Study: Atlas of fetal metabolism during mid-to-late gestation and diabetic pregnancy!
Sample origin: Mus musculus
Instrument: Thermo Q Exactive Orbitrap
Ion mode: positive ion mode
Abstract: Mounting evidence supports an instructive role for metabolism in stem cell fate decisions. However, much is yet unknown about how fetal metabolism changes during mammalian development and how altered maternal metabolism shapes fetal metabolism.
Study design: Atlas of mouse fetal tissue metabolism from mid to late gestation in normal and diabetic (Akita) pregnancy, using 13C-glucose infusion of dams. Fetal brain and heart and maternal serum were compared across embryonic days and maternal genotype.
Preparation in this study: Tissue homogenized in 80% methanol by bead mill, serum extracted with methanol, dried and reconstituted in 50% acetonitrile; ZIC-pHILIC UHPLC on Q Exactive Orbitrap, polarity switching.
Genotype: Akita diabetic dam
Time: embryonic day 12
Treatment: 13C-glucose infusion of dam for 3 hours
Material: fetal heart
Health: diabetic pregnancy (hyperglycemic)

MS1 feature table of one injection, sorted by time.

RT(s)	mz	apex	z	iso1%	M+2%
349	808.1426	2.0e4	-	-	-
349	630.5958	1.9e4	-	-	-
349	337.1592	1.5e4	-	-	-
349	220.1814	1.2e4	-	-	-
353	115.0503	1.4e5	-	-	-
353	422.1574	5.8e4	-	-	-
353	212.1754	5.7e4	-	-	-
353	371.1209	4.9e4	-	-	-
353	272.0789	4.6e4	-	-	-
353	211.1047	4.4e4	-	-	-
353	397.3410	2.8e4	-	-	-
353	461.1370	2.6e4	-	-	-
353	404.1467	1.7e4	-	-	-
353	360.1213	1.2e4	-	-	-
356	116.0358	1.7e5	-	-	-
356	445.1633	1.5e5	-	-	-
356	160.0340	1.2e5	-	-	-
356	115.9716	1.0e5	-	-	-
356	116.1712	9.3e4	-	-	-
356	316.1144	9.0e4	-	-	-
356	260.1960	5.5e4	-	-	-
356	119.0489	4.4e4	-	-	-
356	279.1000	2.9e4	-	-	-
356	729.2414	2.6e4	-	-	-
356	166.0971	2.3e4	-	-	-
356	201.1592	2.0e4	-	-	-
356	262.1275	1.9e4	-	-	-
356	171.0992	1.8e4	-	-	-
356	81.2481	1.4e4	-	-	-
359	343.2325	1.8e5	-	-	-
359	254.1226	1.3e5	-	-	-
359	354.2009	1.1e5	-	-	-
359	248.1231	9.9e4	-	-	-
359	286.1749	8.9e4	-	-	-
359	309.1464	8.4e4	-	-	-
359	253.1149	6.1e4	-	-	-
359	154.0260	5.7e4	-	-	-
359	498.2788	5.4e4	-	-	-
359	209.0681	5.3e4	-	-	-
359	147.0436	5.2e4	-	-	-
359	306.0796	4.4e4	-	-	-
359	194.0475	3.6e4	-	-	-
359	797.2456	3.0e4	-	-	-
359	212.1788	2.5e4	-	-	-
362	226.0442	1.0e5	-	-	-
362	198.0883	6.5e4	-	-	-
362	157.0968	6.3e4	-	-	-
362	204.0625	6.0e4	-	-	-
362	123.0440	4.3e4	-	-	-
362	216.0658	2.7e4	-	-	-
362	243.1079	2.2e4	-	-	-
365	71.0731	1.7e4	-	-	-
369	162.1691	1.7e5	-	-	-
369	188.0346	1.3e5	-	-	-
369	172.1200	9.5e4	-	-	-
369	116.0966	7.5e4	-	-	-
372	364.1156	1.4e5	-	-	-
372	369.2118	1.3e5	1	19	-
372	201.1227	8.9e4	-	-	-
372	117.0771	8.2e4	-	-	-
372	284.0977	6.9e4	-	-	-
372	162.1570	4.5e4	-	-	-
372	393.1673	4.5e4	-	-	-
372	103.0392	2.6e4	-	-	-
375	160.1388	1.3e5	-	-	-
375	213.0629	8.8e4	-	-	-
375	160.1575	8.2e4	-	-	-
375	386.0974	5.3e4	-	-	-
375	247.1282	4.7e4	-	-	-
375	85.0280	4.2e4	-	-	-
375	91.2859	2.9e4	-	-	-
378	161.1299	1.2e5	-	-	-
378	385.1272	9.6e4	-	-	-
378	167.1538	8.4e4	-	-	-
378	130.1588	6.9e4	-	-	-
378	392.0944	4.3e4	-	-	-
378	175.0576	3.9e4	-	-	-
378	124.0967	3.1e4	-	-	-
378	164.0661	2.9e4	-	-	-
378	123.0403	2.9e4	-	-	-
378	365.2055	2.3e4	-	-	-
381	199.0361	1.5e5	-	-	-
381	160.0785	1.2e5	-	-	-
381	160.1075	1.0e5	-	-	-
381	181.0076	1.0e5	-	-	-
381	160.1864	8.0e4	-	-	-
381	221.0177	6.5e4	-	-	-
381	102.0915	6.3e4	-	-	-
381	139.0175	5.7e4	-	-	-
381	362.1198	4.9e4	-	-	-
381	112.0757	4.0e4	-	-	-
381	329.0038	3.0e4	-	-	-
381	97.9915	2.6e4	-	-	-
384	480.1264	5.5e4	-	-	-
384	165.1129	5.0e4	-	-	-
388	262.1278	1.1e5	-	-	-
388	408.1421	8.8e4	-	-	-
388	291.0204	5.2e4	-	-	-
388	263.1310	5.1e4	-	-	-
388	129.0656	4.7e4	-	-	-
388	162.1485	4.6e4	-	-	-
388	316.1607	4.6e4	-	-	-
388	342.2009	4.3e4	-	-	-
388	357.2116	4.0e4	-	-	-
388	430.1243	3.9e4	-	-	-
388	344.0881	2.6e4	-	-	-
388	104.0591	1.6e4	-	-	-
391	168.0761	1.5e5	-	-	-
391	209.0723	8.0e4	-	-	-
391	204.0554	5.7e4	-	-	-
391	260.0731	5.1e4	-	-	-
391	382.1990	5.0e4	-	-	-
391	220.0808	4.7e4	-	-	-
391	212.0738	4.6e4	-	-	-
391	755.2139	4.3e4	-	-	-
391	413.0958	4.2e4	-	-	-
391	259.0916	3.3e4	-	-	-
391	238.0914	3.2e4	-	-	-
391	294.0314	3.1e4	-	-	-
391	400.1151	2.8e4	-	-	-
391	172.0962	2.4e4	-	-	-
391	141.1131	2.4e4	-	-	-
391	206.1018	2.2e4	-	-	-
391	143.1063	2.2e4	-	-	-
394	180.0862	1.7e5	-	-	-
394	715.0617	1.5e5	-	-	-
394	322.1055	9.1e4	-	-	-
394	299.3045	9.0e4	-	-	-
394	717.0586	9.0e4	-	-	-
394	281.2658	6.4e4	-	-	-
394	292.0345	6.4e4	-	-	-
394	669.1784	6.1e4	1	45	-
394	289.0477	6.0e4	-	-	-
394	212.1155	6.0e4	-	-	-
394	404.2052	5.2e4	-	-	-
394	171.0955	4.3e4	-	-	-
394	654.3297	4.0e4	-	-	-
394	440.2041	3.6e4	-	-	-
394	307.0581	3.5e4	-	-	-
394	297.2889	3.4e4	-	-	-
394	206.0623	3.2e4	-	-	-
394	205.0592	3.0e4	-	-	-
394	220.1172	2.9e4	-	-	-
394	244.1172	2.8e4	-	-	-
394	141.9988	2.7e4	-	-	-
394	296.2572	2.6e4	-	-	-
394	327.0068	2.4e4	-	-	-
394	329.0402	2.4e4	-	-	-
394	502.3147	2.3e4	-	-	-
394	190.0816	2.0e4	-	-	-
394	173.0804	1.7e4	-	-	-
394	81.0451	1.7e4	-	-	-
394	139.0499	1.4e4	-	-	-
397	248.1119	7.4e4	-	-	-
397	332.0741	5.8e4	-	-	-
397	246.1328	2.9e4	-	-	-
397	142.0860	2.4e4	-	-	-
397	596.0736	2.2e4	-	-	-
397	274.1750	2.0e4	-	-	-
397	674.1322	1.8e4	-	-	-
397	351.1570	1.6e4	-	-	-
397	350.1008	1.6e4	-	-	-
401	285.1273	1.7e5	1	24	-
401	213.0939	1.0e5	-	-	-
401	574.0925	1.0e5	1	17	-
401	212.0123	8.8e4	-	-	-
401	286.1135	8.7e4	-	-	-
401	189.1059	7.8e4	-	-	-
401	200.1124	6.9e4	-	-	-
401	204.0973	6.1e4	-	-	-
401	287.1341	5.3e4	-	-	-
401	493.2045	4.1e4	-	-	-
401	292.1016	4.0e4	-	-	-
401	521.2060	3.4e4	-	-	-
401	264.1070	2.8e4	-	-	-
401	136.0614	2.5e4	-	-	-
401	212.1189	2.4e4	-	-	-
401	206.1326	2.2e4	-	-	-
401	304.2470	2.0e4	-	-	-
401	191.1101	1.9e4	-	-	-
404	255.1169	1.4e5	-	-	-
404	274.0888	1.4e5	-	-	-
404	253.1103	1.2e5	-	-	-
404	208.0778	1.2e5	-	-	-
404	254.1136	9.5e4	-	-	-
404	307.1090	8.0e4	1	28	-
404	515.1864	7.1e4	1	44	-
404	280.1090	6.9e4	-	-	-
404	320.0730	6.5e4	-	-	-
404	277.0989	6.2e4	-	-	-
404	416.1551	5.9e4	-	-	-
404	275.0920	5.9e4	-	-	-
404	310.1117	5.6e4	-	-	-
404	176.1277	5.4e4	-	-	-
404	256.1205	4.7e4	-	-	-
404	261.1372	4.5e4	-	-	-
404	210.0846	4.3e4	-	-	-
404	375.1160	4.2e4	-	-	-
404	276.0955	4.1e4	-	-	-
404	257.1235	4.0e4	-	-	-
